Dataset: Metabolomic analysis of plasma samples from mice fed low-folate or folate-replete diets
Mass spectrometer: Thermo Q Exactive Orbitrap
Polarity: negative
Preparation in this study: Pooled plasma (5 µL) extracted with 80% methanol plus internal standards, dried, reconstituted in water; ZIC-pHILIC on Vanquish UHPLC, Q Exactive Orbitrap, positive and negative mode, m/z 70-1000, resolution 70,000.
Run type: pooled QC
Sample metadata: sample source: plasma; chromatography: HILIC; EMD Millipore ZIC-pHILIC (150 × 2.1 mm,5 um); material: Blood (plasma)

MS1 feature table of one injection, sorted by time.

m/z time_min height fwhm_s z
166.023 10.62 3.0e4 265 -
265.006 10.62 2.3e4 10 -
460.974 10.62 2.2e4 16 -
262.920 10.62 1.9e4 12 -
435.862 10.62 1.5e4 20 -
337.899 10.64 7.1e4 169 -
140.012 10.64 3.5e4 13 -
150.031 10.64 3.3e4 11 -
282.108 10.64 2.1e4 10 -
158.977 10.64 1.9e4 32 -
398.955 10.64 1.7e4 7 -
376.892 10.64 1.5e4 17 -
124.020 10.64 1.4e4 10 -
166.997 10.66 6.9e4 6 -
422.954 10.66 3.1e4 12 -
343.980 10.66 2.7e4 11 -
498.833 10.66 2.0e4 43 -
185.869 10.66 1.6e4 12 -
160.026 10.66 1.6e4 25 -
474.935 10.68 1.0e5 13 1
398.874 10.68 5.2e4 94 -
269.013 10.68 4.8e4 13 -
206.989 10.68 3.8e4 11 -
229.012 10.68 2.9e4 20 -
344.977 10.70 1.0e5 12 -
134.961 10.70 6.0e4 143 -
296.124 10.70 2.8e4 11 -
552.912 10.70 2.5e4 11 -
136.041 10.70 2.1e4 313 -
321.896 10.70 1.8e4 31 -
151.052 10.70 1.6e4 8 -
145.009 10.72 2.8e4 8 -
168.949 10.72 2.6e4 69 -
138.988 10.72 2.3e4 47 -
173.082 10.72 2.2e4 143 -
141.003 10.72 1.7e4 18 -
123.045 10.72 1.6e4 14 -
274.141 10.74 5.1e4 12 -
216.923 10.74 3.7e4 68 -
152.972 10.74 3.4e4 172 -
178.935 10.74 3.3e4 98 -
418.848 10.74 2.9e4 65 -
196.937 10.74 2.2e4 73 -
274.925 10.74 2.1e4 46 -
432.849 10.74 1.6e4 16 -
156.955 10.76 1.0e5 89 -
359.881 10.76 3.6e4 62 -
272.019 10.76 3.5e4 16 -
299.914 10.76 3.0e4 86 -
194.083 10.76 1.9e4 16 -
260.089 10.76 1.8e4 7 -
180.959 10.78 8.9e4 162 -
140.966 10.78 5.4e4 169 -
94.984 10.80 4.1e4 16 -
259.013 10.80 2.5e4 13 -
241.145 10.80 2.3e4 424 -
236.174 10.80 2.2e4 66 -
232.937 10.80 1.9e4 18 -
381.863 10.80 1.8e4 13 -
536.817 10.80 1.7e4 20 -
261.029 10.80 1.7e4 10 -
216.965 10.80 1.5e4 10 -
150.938 10.82 2.8e4 66 -
238.901 10.82 2.5e4 17 -
125.061 10.82 1.9e4 71 -
150.057 10.82 1.5e4 11 -
228.916 10.82 1.5e4 7 -
78.959 10.84 4.2e4 8 -
209.935 10.84 2.3e4 14 -
190.931 10.84 1.9e4 16 -
235.842 10.84 1.7e4 16 -
295.889 10.84 1.7e4 23 -
333.060 10.87 7.1e4 10 -
103.004 10.87 4.9e4 17 -
172.952 10.87 4.0e4 29 -
268.902 10.87 2.0e4 8 -
284.268 10.87 1.8e4 22 -
545.119 10.87 1.7e4 10 -
305.176 10.87 1.6e4 10 -
80.012 10.87 1.6e4 10 -
294.897 10.87 1.5e4 14 -
207.051 10.87 1.5e4 11 -
174.041 10.87 1.5e4 12 -
217.072 10.89 4.6e4 197 -
94.978 10.89 3.5e4 46 -
302.929 10.89 2.5e4 141 -
154.941 10.89 2.1e4 12 -
212.938 10.89 2.1e4 76 -
203.869 10.89 1.9e4 42 -
194.997 10.89 1.8e4 25 -
210.114 10.89 1.8e4 16 -
163.025 10.91 6.4e4 24 -
259.023 10.91 2.8e4 20 -
221.061 10.91 2.7e4 11 -
283.030 10.91 2.6e4 8 -
319.900 10.91 2.6e4 165 -
468.144 10.91 2.4e4 10 -
79.957 10.93 3.0e4 12 -
221.013 10.93 2.7e4 8 -
361.008 10.93 2.5e4 10 -
260.929 10.93 2.2e4 38 -
540.912 10.95 2.7e4 13 -
470.921 10.95 2.7e4 12 -
415.876 10.95 2.3e4 44 -
185.869 10.95 2.1e4 20 -
371.067 10.95 1.9e4 19 -
292.768 10.95 1.5e4 22 -
214.940 10.97 3.9e4 56 -
334.874 10.97 2.2e4 35 -
141.056 10.97 2.1e4 44 -
276.903 10.97 1.9e4 14 -
205.053 10.97 1.7e4 7 -
196.929 10.99 9.0e4 55 -
107.050 10.99 2.1e4 26 -
391.948 10.99 1.9e4 8 -
192.024 10.99 1.8e4 43 -
137.028 10.99 1.5e4 5 -
462.935 11.01 8.8e4 13 1
71.014 11.01 6.7e4 13 -
313.970 11.01 5.8e4 12 -
219.940 11.01 2.9e4 68 -
130.051 11.01 2.3e4 51 -
172.971 11.01 2.3e4 25 -
198.937 11.01 2.2e4 11 -
392.944 11.03 7.6e4 13 1
384.958 11.03 6.5e4 12 -
237.988 11.03 3.6e4 13 -
136.950 11.03 2.9e4 54 -
152.928 11.03 2.6e4 59 -
94.956 11.03 1.7e4 30 -
413.880 11.03 1.6e4 8 -
176.936 11.03 1.5e4 10 -
260.893 11.05 1.9e4 10 -
105.020 11.07 3.3e4 40 -
192.920 11.07 2.7e4 64 -
200.944 11.07 2.6e4 44 -
235.841 11.07 1.7e4 11 -
240.144 11.07 1.5e4 13 -
218.911 11.09 2.8e4 46 -
240.890 11.09 2.7e4 32 -
264.909 11.09 2.4e4 56 -
136.962 11.09 2.3e4 54 -
245.104 11.09 2.2e4 34 -
296.889 11.09 1.8e4 18 -
149.061 11.09 1.6e4 84 -
236.922 11.11 4.1e4 47 -
258.904 11.11 3.8e4 46 -
172.143 11.11 2.1e4 93 -
175.947 11.11 2.0e4 31 -
141.067 11.11 1.8e4 19 -
139.040 11.11 1.8e4 17 -
241.965 11.11 1.4e4 6 -
308.058 11.13 7.1e4 49 -
286.014 11.13 3.6e4 42 -
298.878 11.13 2.1e4 13 -
236.930 11.13 2.1e4 22 -
356.899 11.13 2.0e4 16 -
224.093 11.13 1.8e4 71 -
122.073 11.13 1.6e4 18 -
78.959 11.15 1.3e5 7 -
224.916 11.15 6.9e4 68 -
245.067 11.15 2.3e4 95 -
197.082 11.15 1.9e4 41 -
408.880 11.15 1.9e4 19 -
336.882 11.15 1.8e4 29 -
137.941 11.17 5.9e4 32 -
216.929 11.17 3.7e4 28 -
172.993 11.17 3.0e4 25 -
307.996 11.17 2.2e4 44 -
278.878 11.17 1.9e4 14 -
296.878 11.17 1.8e4 29 -
297.154 11.17 1.6e4 10 -
224.024 11.17 1.4e4 13 -
306.077 11.19 9.7e4 55 -
118.952 11.19 5.0e4 48 -
360.870 11.19 3.7e4 46 -
475.843 11.19 3.4e4 43 -
307.152 11.19 3.3e4 12 -
294.881 11.19 2.7e4 35 -
407.903 11.19 2.1e4 59 -
198.918 11.19 2.1e4 30 -
194.119 11.19 1.9e4 25 -
74.025 11.19 1.8e4 18 -
187.109 11.19 1.5e4 11 -
176.942 11.21 3.3e4 68 -
508.814 11.21 3.0e4 44 -
300.904 11.21 2.5e4 121 -
350.861 11.21 2.5e4 25 -
253.924 11.21 2.2e4 41 -
172.062 11.21 1.9e4 6 -
140.036 11.21 1.6e4 41 -
261.099 11.21 1.6e4 7 -
97.030 11.21 1.6e4 25 -
396.866 11.23 1.3e5 54 1
330.902 11.23 6.6e4 24 -
430.837 11.23 6.1e4 37 1
158.944 11.23 5.5e4 60 -
260.911 11.23 4.6e4 42 -
338.888 11.23 4.2e4 46 -
390.869 11.23 3.4e4 19 -
438.848 11.23 3.2e4 52 -
534.810 11.23 3.1e4 18 -
274.907 11.23 3.0e4 42 -
476.841 11.23 2.6e4 47 -
474.844 11.25 9.1e4 47 -
421.067 11.25 4.3e4 16 -
343.065 11.25 3.9e4 60 -
235.914 11.25 3.2e4 36 -
412.825 11.25 3.1e4 52 -
473.847 11.25 2.7e4 36 -
198.992 11.25 2.2e4 16 -
385.064 11.25 1.5e4 35 -
78.959 11.27 1.2e5 30 -
256.896 11.27 4.5e4 48 -
261.008 11.27 3.9e4 18 -
390.951 11.27 3.8e4 53 -
311.169 11.27 3.4e4 58 -
172.966 11.27 2.9e4 11 -
419.012 11.27 2.6e4 58 -
258.992 11.27 2.3e4 18 -
552.820 11.27 2.1e4 34 -
144.046 11.27 2.0e4 17 -
258.892 11.27 1.9e4 34 -
413.880 11.27 1.6e4 12 -
137.987 11.27 1.6e4 12 -
153.067 11.27 1.6e4 48 -
467.142 11.29 9.3e4 73 -
352.859 11.29 4.1e4 58 -
310.130 11.29 3.2e4 62 -
141.003 11.29 2.6e4 43 -
126.020 11.29 1.5e4 7 -
135.945 11.31 1.2e5 59 -
254.104 11.31 2.4e4 73 -
203.104 11.31 2.1e4 7 -
388.967 11.31 1.8e4 8 -
154.941 11.31 1.7e4 18 -
238.901 11.31 1.7e4 8 -
276.903 11.31 1.6e4 14 -
247.083 11.31 1.5e4 14 -
273.884 11.31 1.4e4 8 -
207.015 11.33 1.2e5 12 -
489.068 11.33 2.9e4 46 -
229.047 11.33 2.9e4 17 -
242.104 11.33 1.9e4 22 -
121.041 11.33 1.7e4 38 -
164.984 11.33 1.7e4 35 -
152.987 11.35 7.3e4 16 -
228.997 11.35 3.6e4 16 -
545.119 11.35 2.4e4 68 -
310.989 11.35 1.7e4 8 -
232.937 11.35 1.7e4 19 -
259.083 11.35 1.5e4 28 -
182.997 11.37 2.1e4 19 -
194.083 11.37 1.8e4 22 -
189.052 11.39 3.4e4 13 -
79.957 11.39 3.3e4 26 -
172.966 11.39 3.0e4 12 -
254.884 11.39 2.0e4 29 -
278.921 11.39 1.8e4 32 -
398.863 11.39 1.7e4 17 -
203.093 11.39 1.5e4 28 -
184.098 11.41 2.3e4 19 -
74.025 11.41 1.5e4 6 -
282.253 11.41 1.5e4 13 -
172.952 11.43 2.7e4 14 -
235.922 11.43 1.9e4 20 -
178.919 11.43 1.7e4 19 -
254.914 11.43 1.5e4 11 -
250.037 11.45 2.4e4 68 -
119.035 11.45 1.8e4 43 -
151.077 11.45 1.8e4 22 -
244.120 11.45 1.7e4 42 -
172.062 11.45 1.6e4 23 -
167.054 11.45 1.6e4 12 -
468.144 11.47 2.7e4 66 -
155.083 11.47 2.0e4 47 -
418.831 11.47 1.9e4 8 -
239.112 11.47 1.5e4 19 -
411.091 11.49 9.3e4 72 1
259.023 11.49 6.9e4 10 -
164.036 11.49 2.5e4 96 -
172.970 11.49 2.3e4 26 -
201.041 11.49 1.7e4 6 -
135.971 11.49 1.5e4 6 -
220.888 11.49 1.5e4 11 -
309.102 11.51 1.9e4 8 -
201.136 11.51 1.9e4 12 -
181.062 11.51 1.6e4 58 -
196.904 11.53 2.3e4 76 -
236.174 11.53 1.9e4 53 -
141.067 11.53 1.8e4 7 -
200.952 11.53 1.6e4 36 -
175.036 11.53 1.6e4 7 -
120.046 11.53 1.5e4 11 -
447.064 11.55 7.9e4 11 -
428.085 11.55 6.4e4 12 1
469.046 11.55 3.6e4 12 -
209.935 11.55 2.3e4 71 -
269.104 11.55 2.1e4 80 -
278.929 11.55 1.8e4 53 -
155.002 11.55 1.6e4 31 -
268.902 11.57 2.1e4 28 -
184.986 11.57 1.9e4 12 -
284.268 11.57 1.7e4 11 -
334.874 11.57 1.5e4 14 -
303.084 11.59 4.0e4 10 -
285.073 11.59 2.0e4 5 -
418.848 11.59 2.0e4 30 -
275.089 11.61 3.4e4 10 -
94.978 11.61 3.2e4 22 -
276.903 11.61 1.5e4 13 -
213.986 11.63 2.4e4 11 -
200.901 11.63 2.3e4 64 -
342.136 11.63 1.7e4 56 -
368.060 11.65 1.1e5 11 -
272.019 11.65 2.2e4 72 -
461.161 11.65 2.2e4 60 -
168.949 11.65 1.9e4 46 -
212.938 11.65 1.9e4 46 -
240.890 11.65 1.8e4 16 -
194.083 11.65 1.6e4 14 -
296.124 11.67 2.5e4 10 -
562.859 11.67 2.0e4 36 -
371.067 11.67 1.6e4 28 -
254.884 11.67 1.6e4 11 -
274.141 11.69 1.0e5 12 1
302.148 11.69 4.4e4 12 -
203.057 11.69 3.7e4 59 -
334.897 11.69 1.8e4 40 -
328.879 11.69 1.6e4 19 -
99.009 11.71 2.0e4 34 -
321.896 11.71 1.7e4 53 -
209.031 11.73 1.7e4 13 -
351.058 11.75 7.9e4 11 -
172.966 11.75 2.7e4 14 -
235.922 11.75 1.6e4 32 -
140.036 11.77 1.8e4 19 -
391.909 11.77 1.6e4 30 -
123.045 11.77 1.5e4 11 -
184.098 11.81 1.6e4 14 -
252.984 11.83 4.1e4 11 -
196.937 11.83 2.1e4 55 -
226.109 11.83 2.0e4 25 -
246.992 11.83 2.0e4 10 -
97.030 11.83 1.9e4 40 -
252.931 11.83 1.9e4 32 -
138.942 11.85 3.6e4 175 -
185.869 11.85 1.6e4 13 -
284.268 11.85 1.5e4 10 -
103.004 11.85 1.5e4 23 -
200.174 11.87 1.8e4 52 -
121.066 11.87 1.6e4 6 -
200.952 11.87 1.5e4 7 -
322.886 11.87 1.5e4 8 -
122.968 11.89 1.3e5 170 -
272.884 11.89 8.0e4 34 -
195.906 11.89 4.7e4 8 -
210.114 11.89 2.1e4 14 -
296.878 11.89 2.0e4 25 -
350.861 11.89 1.9e4 40 -
438.866 11.89 1.8e4 19 -
396.837 11.89 1.5e4 7 -
79.957 11.91 3.1e4 31 -
482.940 11.91 2.4e4 8 -
164.984 11.91 2.0e4 54 -
307.996 11.91 2.0e4 24 -
182.956 11.91 1.7e4 35 -
300.912 11.91 1.5e4 16 -
120.046 11.91 1.5e4 25 -
232.937 11.93 1.8e4 37 -
268.072 11.93 1.6e4 23 -
154.941 11.93 1.6e4 31 -
167.054 11.93 1.5e4 22 -
94.984 11.95 3.0e4 22 -
221.952 11.97 2.3e4 8 -
252.979 11.97 2.3e4 6 -
239.093 11.97 2.1e4 85 -
130.051 11.97 1.9e4 31 -
107.050 11.97 1.7e4 53 -
220.937 11.99 7.7e4 176 -
194.119 11.99 1.6e4 38 -
79.957 12.01 3.7e4 10 -
136.008 12.01 2.7e4 13 -
149.098 12.01 2.0e4 28 -
200.944 12.01 1.7e4 12 -
148.962 12.01 1.6e4 37 -
305.070 12.03 2.8e4 12 -
219.940 12.03 2.0e4 66 -
211.135 12.03 1.7e4 34 -
239.112 12.03 1.6e4 22 -
617.156 12.05 6.6e4 13 1
274.881 12.05 3.0e4 29 -
380.906 12.05 2.9e4 95 -
168.982 12.05 2.6e4 13 -
281.903 12.05 2.0e4 44 -
440.830 12.05 1.9e4 13 -
219.187 12.05 1.5e4 24 -
166.958 12.07 2.4e4 147 -
633.129 12.07 2.2e4 8 -
313.005 12.07 1.7e4 24 -
